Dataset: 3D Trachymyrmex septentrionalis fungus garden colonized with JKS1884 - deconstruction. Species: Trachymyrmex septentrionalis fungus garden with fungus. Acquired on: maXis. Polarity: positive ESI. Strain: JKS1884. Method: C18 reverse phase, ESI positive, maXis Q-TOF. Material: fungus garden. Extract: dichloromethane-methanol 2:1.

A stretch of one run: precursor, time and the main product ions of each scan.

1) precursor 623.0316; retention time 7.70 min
mz <- c(269.936, 287.949, 289.943, 290.926, 291.937, 329.957, 331.953, 351.958, 352.944, 353.953, 373.964, 393.971, 395.966, 413.977, 415.973, 455.987, 457.980, 475.992, 477.989, 478.984, 540.007, 541.011, 558.017, 623.033)
intensity <- c(3, 4, 5, 4, 4, 4, 12, 8, 4, 6, 4, 22, 4, 12, 12, 20, 6, 22, 38, 4, 100, 14, 32, 93)

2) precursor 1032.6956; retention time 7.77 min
mz <- c(133.104, 155.107, 158.090, 213.122, 215.108, 259.162, 263.121, 272.239, 299.208, 370.262, 387.237, 411.325, 416.252, 452.329, 461.306, 463.284, 472.442, 536.618, 537.624, 581.387, 582.412, 592.678, 593.298, 595.281, 619.531, 661.363, 667.373, 703.464, 758.488, 759.530, 760.534, 789.529, 1029.585, 1030.514, 1030.678, 1032.697)
intensity <- c(2, 2, 1, 2, 2, 2, 2, 2, 2, 2, 2, 4, 1, 1, 1, 4, 1, 4, 2, 2, 2, 3, 1, 2, 2, 1, 2, 1, 3, 2, 1, 1, 1, 1, 2, 100)

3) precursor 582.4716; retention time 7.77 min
mz <- c(102.093, 115.042, 123.118, 124.121, 311.295, 312.298, 328.319, 329.330, 368.351, 369.354, 370.356, 394.365, 395.360, 579.654, 580.633, 582.472)
intensity <- c(6, 1, 11, 2, 33, 10, 3, 1, 100, 21, 3, 4, 1, 1, 3, 10)

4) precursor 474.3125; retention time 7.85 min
mz <- c(97.106, 105.072, 109.101, 121.086, 123.120, 125.133, 133.102, 134.076, 135.119, 145.067, 145.097, 147.116, 151.118, 173.127, 174.035, 181.165, 182.156, 191.183, 210.193, 219.211, 230.094, 238.221, 240.148, 250.062, 251.067, 306.067, 306.123, 307.131, 308.128, 315.231, 362.187, 363.190, 364.196, 417.376, 418.244, 428.259)
intensity <- c(2, 2, 3, 1, 1, 2, 2, 1, 2, 1, 2, 3, 1, 2, 3, 2, 2, 2, 2, 3, 2, 2, 2, 37, 7, 1, 90, 11, 3, 2, 100, 19, 2, 1, 10, 2)

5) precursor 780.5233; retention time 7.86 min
mz <- c(105.069, 142.941, 151.145, 164.006, 184.074, 185.077, 195.068, 195.146, 203.109, 203.181, 227.193, 239.233, 289.249, 318.242, 337.272, 362.109, 384.166, 397.276, 412.246, 451.321, 474.305, 597.490, 599.496, 610.347, 636.293, 636.373, 637.377, 637.443, 638.376, 695.536, 719.443, 748.492, 762.499, 763.517, 777.557, 780.519)
intensity <- c(6, 3, 4, 4, 100, 4, 3, 4, 3, 4, 4, 3, 3, 6, 4, 3, 10, 3, 3, 5, 4, 8, 5, 7, 4, 72, 26, 4, 6, 4, 3, 3, 6, 4, 4, 14)

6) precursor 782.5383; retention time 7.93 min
mz <- c(109.100, 113.023, 147.117, 184.074, 185.044, 185.077, 195.101, 201.036, 202.052, 203.053, 219.048, 312.119, 313.122, 317.247, 320.257, 321.257, 353.231, 390.297, 404.315, 405.218, 405.318, 498.304, 554.332, 555.329, 582.360, 583.369, 584.365, 593.329, 599.493, 600.512, 612.380, 636.359, 637.366, 699.436, 780.512, 782.536)
intensity <- c(3, 3, 3, 100, 9, 8, 4, 23, 3, 19, 3, 9, 10, 3, 14, 3, 4, 15, 9, 4, 5, 3, 10, 4, 5, 6, 3, 4, 5, 3, 5, 3, 3, 3, 3, 16)

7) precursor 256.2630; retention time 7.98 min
mz <- c(97.108, 98.097, 112.115, 126.127, 130.128, 146.061, 146.102, 169.098, 175.106, 195.134, 196.112, 198.107, 200.199, 210.226, 212.126, 224.247, 238.255, 239.255, 254.248, 256.262)
intensity <- c(7, 7, 8, 5, 3, 3, 4, 4, 4, 3, 3, 3, 3, 5, 4, 8, 21, 5, 3, 100)

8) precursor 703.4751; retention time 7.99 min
mz <- c(139.038, 198.049, 209.112, 211.058, 223.131, 247.131, 267.120, 279.155, 295.152, 303.156, 311.145, 317.207, 323.146, 335.217, 351.179, 362.171, 373.232, 375.174, 391.243, 403.242, 433.254, 445.258, 446.265, 463.268, 464.270, 475.265, 486.293, 487.301, 502.361, 503.296, 527.300, 528.299, 597.376, 598.372, 615.387, 616.388)
intensity <- c(17, 15, 36, 39, 53, 33, 20, 17, 16, 56, 24, 33, 20, 74, 29, 26, 23, 21, 47, 21, 28, 30, 21, 69, 18, 37, 35, 15, 15, 28, 60, 14, 56, 20, 100, 35)

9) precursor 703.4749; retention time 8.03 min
mz <- c(124.087, 207.100, 211.058, 223.131, 253.102, 263.125, 303.154, 317.209, 322.139, 335.146, 335.216, 336.220, 349.164, 373.237, 391.212, 391.242, 405.223, 407.237, 423.237, 424.237, 435.233, 436.238, 445.253, 446.260, 447.268, 463.265, 464.267, 475.269, 487.267, 488.268, 557.346, 558.351, 575.357, 576.358, 615.387, 616.391)
intensity <- c(7, 40, 11, 15, 9, 45, 9, 15, 8, 21, 24, 7, 8, 7, 12, 19, 8, 18, 22, 8, 25, 8, 13, 18, 10, 31, 12, 9, 100, 26, 35, 12, 61, 27, 19, 8)

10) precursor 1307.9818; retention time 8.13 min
mz <- c(451.316, 452.320, 453.322, 469.327, 470.332, 471.334, 492.343, 879.648, 880.651, 881.652)
intensity <- c(100, 31, 4, 23, 7, 1, 1, 6, 4, 1)

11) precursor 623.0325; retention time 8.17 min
mz <- c(245.935, 269.937, 287.946, 289.943, 290.928, 291.937, 331.953, 349.963, 351.957, 352.944, 353.954, 354.938, 373.963, 393.967, 413.975, 415.971, 455.987, 457.983, 475.993, 477.989, 478.988, 540.005, 541.007, 558.016, 559.021, 620.702, 623.033)
intensity <- c(4, 4, 5, 7, 4, 5, 12, 3, 10, 4, 5, 4, 5, 23, 12, 13, 20, 6, 23, 36, 4, 100, 11, 33, 3, 7, 90)

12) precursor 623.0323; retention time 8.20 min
mz <- c(125.992, 269.937, 287.950, 289.944, 290.926, 300.290, 329.959, 331.955, 333.948, 351.963, 353.955, 391.975, 393.971, 395.965, 413.976, 415.974, 416.958, 455.988, 457.984, 475.995, 477.989, 478.986, 540.007, 541.012, 558.016, 559.026, 620.706, 623.032)
intensity <- c(4, 5, 4, 8, 4, 6, 4, 13, 4, 7, 4, 4, 22, 4, 15, 13, 4, 20, 5, 21, 40, 5, 100, 13, 34, 4, 6, 96)

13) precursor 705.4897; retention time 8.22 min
mz <- c(139.037, 153.054, 184.072, 198.052, 207.099, 209.113, 211.057, 223.131, 263.126, 267.118, 279.156, 295.149, 303.157, 311.149, 323.146, 335.146, 335.218, 351.181, 362.173, 391.245, 418.267, 445.257, 446.264, 463.266, 464.270, 475.264, 487.268, 488.271, 504.379, 557.343, 575.354, 576.358, 599.389, 617.403, 618.406, 705.482)
intensity <- c(14, 8, 8, 8, 27, 9, 20, 24, 18, 9, 8, 11, 11, 9, 10, 8, 19, 12, 9, 13, 8, 15, 17, 100, 24, 19, 70, 19, 11, 20, 36, 11, 11, 51, 20, 8)

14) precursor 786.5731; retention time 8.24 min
mz <- c(95.087, 109.103, 121.101, 125.001, 126.093, 131.087, 138.092, 145.101, 155.145, 156.102, 184.073, 185.076, 186.078, 245.227, 257.226, 263.237, 273.221, 274.249, 275.237, 278.247, 280.263, 281.266, 290.246, 291.234, 292.261, 308.258, 378.300, 388.320, 400.320, 418.331, 554.492, 570.487, 572.501, 588.498, 589.503, 606.508)
intensity <- c(2, 3, 2, 2, 2, 2, 12, 3, 2, 4, 100, 10, 3, 4, 5, 8, 4, 3, 6, 3, 40, 9, 8, 4, 3, 6, 3, 5, 2, 3, 6, 4, 2, 6, 3, 3)

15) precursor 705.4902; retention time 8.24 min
mz <- c(139.037, 184.075, 207.099, 211.057, 223.129, 253.103, 263.125, 294.145, 295.148, 319.226, 322.139, 323.146, 335.146, 335.216, 391.244, 405.226, 407.242, 423.237, 424.237, 435.233, 445.257, 446.260, 463.267, 464.268, 487.266, 488.267, 557.347, 558.347, 559.365, 575.356, 576.360, 577.372, 578.380, 617.403, 618.406, 705.490)
intensity <- c(16, 17, 56, 24, 36, 23, 49, 15, 17, 14, 45, 24, 48, 28, 36, 26, 15, 70, 20, 44, 14, 14, 100, 21, 91, 25, 63, 14, 19, 94, 27, 65, 26, 47, 15, 17)

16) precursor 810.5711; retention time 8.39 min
mz <- c(151.075, 184.073, 185.039, 201.037, 202.043, 203.052, 221.077, 295.113, 312.115, 313.124, 330.151, 348.284, 349.290, 384.158, 418.331, 419.331, 432.344, 433.344, 448.337, 449.345, 582.359, 583.363, 584.367, 596.370, 610.398, 611.396, 640.396, 641.409, 664.404, 665.406, 666.417, 790.538, 792.554, 793.558, 808.549, 810.569)
intensity <- c(6, 20, 15, 80, 28, 73, 10, 13, 22, 31, 17, 48, 11, 5, 52, 12, 42, 11, 7, 5, 23, 16, 5, 5, 26, 28, 27, 7, 100, 37, 10, 8, 16, 5, 16, 95)

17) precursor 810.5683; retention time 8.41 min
mz <- c(184.073, 189.166, 201.036, 203.052, 295.114, 312.117, 313.119, 340.394, 341.395, 348.284, 361.187, 362.190, 413.266, 414.269, 415.270, 416.273, 417.256, 417.371, 418.262, 418.323, 418.363, 419.343, 419.379, 432.344, 448.336, 473.320, 474.326, 582.367, 610.396, 640.399, 664.402, 665.409, 666.419, 790.551, 808.552, 810.568)
intensity <- c(68, 15, 91, 82, 14, 24, 14, 81, 20, 23, 73, 20, 36, 55, 34, 13, 100, 46, 19, 47, 16, 20, 14, 19, 13, 49, 31, 21, 30, 31, 68, 22, 13, 16, 19, 86)

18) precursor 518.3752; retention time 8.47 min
mz <- c(97.064, 106.064, 125.099, 163.160, 165.160, 179.174, 191.145, 207.208, 223.091, 223.161, 229.096, 236.171, 249.066, 250.071, 251.050, 251.124, 257.183, 305.128, 306.134, 346.167, 347.172, 354.401, 361.190, 362.198, 363.171, 363.201, 403.198, 417.252, 418.260, 420.269, 428.299, 439.323, 473.317, 474.325, 476.293, 516.445)
intensity <- c(2, 4, 1, 2, 1, 1, 1, 1, 1, 1, 2, 1, 6, 2, 2, 3, 1, 27, 12, 2, 2, 2, 100, 17, 1, 4, 1, 32, 9, 2, 1, 1, 12, 3, 1, 2)

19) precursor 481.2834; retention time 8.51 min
mz <- c(479.531, 481.282)
intensity <- c(1, 100)

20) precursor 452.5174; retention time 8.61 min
mz <- c(96.094, 116.107, 121.100, 122.103, 131.085, 135.117, 138.049, 144.176, 151.146, 175.144, 179.140, 193.195, 198.224, 200.211, 200.237, 212.223, 249.175, 256.300, 281.200, 282.275, 282.317, 284.293, 284.329, 300.322, 301.327, 312.366, 335.142, 338.299, 340.398, 341.314, 399.396, 436.481, 450.388, 450.431, 450.473, 452.514)
intensity <- c(1, 1, 1, 1, 1, 1, 1, 1, 1, 1, 1, 1, 1, 1, 4, 1, 1, 1, 1, 1, 1, 1, 3, 31, 4, 1, 1, 1, 1, 1, 1, 1, 1, 1, 1, 100)

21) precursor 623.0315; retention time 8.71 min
mz <- c(269.935, 280.263, 287.949, 289.946, 290.927, 291.938, 309.951, 311.947, 329.959, 331.952, 349.964, 351.958, 353.955, 373.963, 393.970, 395.969, 413.976, 414.966, 415.971, 416.957, 455.987, 457.978, 475.994, 476.992, 477.989, 478.985, 493.998, 540.005, 541.007, 558.019, 559.027, 602.021, 620.705, 623.032)
intensity <- c(5, 5, 5, 6, 4, 4, 4, 4, 4, 12, 4, 10, 5, 4, 25, 6, 14, 4, 16, 4, 19, 8, 24, 3, 37, 6, 4, 100, 11, 35, 5, 4, 17, 99)

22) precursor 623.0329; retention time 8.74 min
mz <- c(269.937, 287.948, 289.942, 291.937, 300.293, 331.953, 351.960, 353.954, 373.962, 393.970, 413.975, 415.971, 455.987, 457.985, 475.993, 477.990, 478.982, 540.006, 541.007, 558.016, 559.019, 620.709, 623.034)
intensity <- c(4, 5, 6, 7, 4, 9, 8, 4, 5, 21, 12, 14, 19, 8, 25, 41, 4, 100, 10, 34, 5, 15, 99)

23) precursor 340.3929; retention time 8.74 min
mz <- c(95.088, 97.063, 97.102, 98.072, 98.103, 109.104, 119.084, 121.104, 122.034, 125.100, 130.122, 130.160, 158.160, 164.041, 177.156, 181.161, 196.064, 197.187, 201.205, 209.189, 215.184, 237.150, 240.241, 254.291, 284.296, 296.332, 320.335, 323.119, 338.293, 338.340, 340.392)
intensity <- c(1, 1, 1, 1, 1, 1, 1, 2, 1, 1, 1, 2, 1, 1, 1, 1, 1, 1, 1, 1, 1, 1, 1, 1, 1, 1, 1, 1, 1, 19, 100)

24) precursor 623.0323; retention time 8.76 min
mz <- c(125.993, 269.938, 289.944, 300.290, 331.953, 351.959, 353.956, 391.975, 393.970, 413.979, 415.973, 455.987, 457.979, 475.994, 477.989, 478.986, 540.006, 541.008, 558.016, 559.015, 620.708, 623.033)
intensity <- c(4, 4, 6, 4, 11, 6, 4, 4, 22, 13, 13, 16, 6, 21, 35, 4, 100, 10, 28, 4, 16, 91)

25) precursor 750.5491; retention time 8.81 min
mz <- c(133.068, 133.110, 137.103, 156.095, 173.128, 184.072, 193.124, 253.151, 257.230, 275.234, 277.212, 283.153, 307.279, 313.262, 320.253, 329.168, 331.215, 351.200, 353.234, 354.405, 359.165, 408.328, 493.299, 496.316, 499.339, 561.493, 578.417, 590.552, 623.328, 647.427, 653.463, 747.487, 747.854, 748.484, 748.598, 750.548)
intensity <- c(1, 1, 2, 1, 1, 3, 1, 1, 1, 1, 1, 3, 1, 1, 1, 1, 1, 1, 2, 1, 1, 1, 1, 2, 1, 1, 1, 1, 1, 2, 2, 1, 2, 1, 1, 100)

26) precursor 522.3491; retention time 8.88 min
mz <- c(95.090, 97.106, 109.103, 124.122, 125.056, 146.051, 151.152, 152.110, 154.087, 157.116, 163.080, 163.109, 178.130, 189.129, 205.084, 239.236, 242.288, 267.273, 268.268, 270.262, 270.320, 271.320, 272.216, 283.319, 309.128, 310.337, 328.354, 348.350, 417.308, 481.269, 506.572, 519.573, 520.358, 520.572)
intensity <- c(23, 22, 22, 26, 23, 17, 22, 22, 16, 23, 20, 28, 21, 22, 16, 100, 19, 50, 35, 17, 37, 25, 21, 19, 19, 20, 49, 19, 19, 18, 24, 17, 22, 36)

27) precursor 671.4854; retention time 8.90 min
mz <- c(139.037, 209.115, 211.059, 223.129, 247.131, 263.162, 267.122, 303.156, 303.230, 307.150, 317.209, 321.168, 335.219, 337.269, 359.254, 361.196, 391.243, 418.269, 431.276, 432.278, 445.293, 446.301, 473.320, 487.341, 488.345, 501.353, 502.362, 531.366, 541.395, 542.394, 543.393, 583.398, 584.404, 653.480, 654.474, 671.485)
intensity <- c(10, 21, 14, 20, 15, 11, 9, 20, 15, 10, 11, 10, 22, 14, 16, 12, 18, 34, 71, 25, 24, 8, 8, 16, 10, 9, 12, 20, 8, 57, 22, 100, 44, 21, 11, 41)

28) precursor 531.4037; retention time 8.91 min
mz <- c(107.085, 133.096, 135.124, 145.093, 147.114, 151.147, 153.092, 158.112, 159.119, 161.139, 163.109, 175.150, 177.134, 185.129, 191.176, 199.140, 213.166, 220.177, 257.182, 275.236, 283.323, 313.251, 346.219, 351.271, 359.288, 369.265, 421.335, 428.385, 440.355, 491.322, 496.349, 513.420, 528.551, 529.460, 529.546, 531.398)
intensity <- c(17, 20, 26, 19, 20, 36, 23, 19, 43, 26, 20, 25, 19, 29, 25, 20, 18, 29, 17, 34, 19, 28, 18, 21, 19, 20, 21, 19, 18, 18, 20, 17, 17, 26, 45, 100)

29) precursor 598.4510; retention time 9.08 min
mz <- c(97.104, 109.102, 115.086, 121.107, 195.097, 230.068, 232.134, 252.268, 282.281, 298.311, 300.288, 303.230, 304.230, 317.209, 318.209, 319.215, 321.238, 322.260, 328.331, 338.373, 341.212, 344.218, 356.393, 427.320, 429.337, 430.344, 497.367, 498.363, 593.057, 593.667, 594.677, 595.611, 595.686, 596.616, 596.693, 598.451)
intensity <- c(2, 3, 2, 3, 5, 2, 2, 2, 3, 3, 3, 4, 2, 100, 25, 3, 12, 2, 2, 2, 3, 2, 2, 2, 4, 2, 3, 2, 2, 2, 8, 2, 21, 4, 3, 34)

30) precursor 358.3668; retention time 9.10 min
mz <- c(119.077, 121.104, 142.162, 170.198, 184.204, 198.221, 234.063, 240.271, 241.267, 282.314, 283.318, 284.293, 284.331, 285.336, 286.342, 310.348, 338.384, 340.348, 354.412, 355.411, 356.415)
intensity <- c(2, 2, 2, 2, 1, 3, 1, 3, 1, 64, 12, 2, 100, 29, 3, 2, 1, 2, 1, 5, 14)
